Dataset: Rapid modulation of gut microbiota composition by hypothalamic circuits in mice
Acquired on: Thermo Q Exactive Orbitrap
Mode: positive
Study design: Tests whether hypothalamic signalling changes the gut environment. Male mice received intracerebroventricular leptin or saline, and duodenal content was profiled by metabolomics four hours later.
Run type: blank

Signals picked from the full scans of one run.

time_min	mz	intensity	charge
19.32	391.2835	2.2e4	-
19.32	211.1076	2.1e4	-
19.32	190.1073	2.1e4	-
19.32	144.1383	2.1e4	-
19.32	149.0710	2.1e4	-
19.32	172.1080	1.9e4	-
19.32	295.2263	1.8e4	-
19.32	244.9973	1.7e4	-
19.32	212.1028	1.7e4	-
19.32	170.0810	1.6e4	-
19.37	95.0633	2.6e4	-
19.37	300.2892	1.9e4	-
19.37	170.1287	1.8e4	-
19.37	156.1132	1.5e4	-
19.43	143.1542	3.0e4	-
19.48	145.1083	1.7e4	-
19.53	230.1749	1.8e4	-
19.59	83.0807	1.3e5	-
19.59	209.1382	2.1e4	-
19.59	83.0216	2.0e4	-
19.59	171.9929	1.6e4	-
19.69	135.0916	2.2e4	-
19.69	134.1175	1.7e4	-
19.75	114.0716	5.7e4	-
19.75	188.1280	2.8e4	-
19.75	112.0757	2.6e4	-
19.75	233.9125	2.6e4	-
19.75	227.1388	2.3e4	-
19.75	174.1488	2.2e4	-
19.75	210.1237	1.9e4	-
19.75	183.1127	1.8e4	-
19.75	274.8656	1.7e4	-
19.75	156.0654	1.7e4	-
19.75	75.0634	1.5e4	-
19.75	426.3398	1.4e4	-
19.80	215.1388	5.7e4	-
19.80	217.1545	3.2e4	-
19.80	95.0572	3.0e4	-
19.80	231.1701	2.6e4	-
19.80	295.2262	2.3e4	-
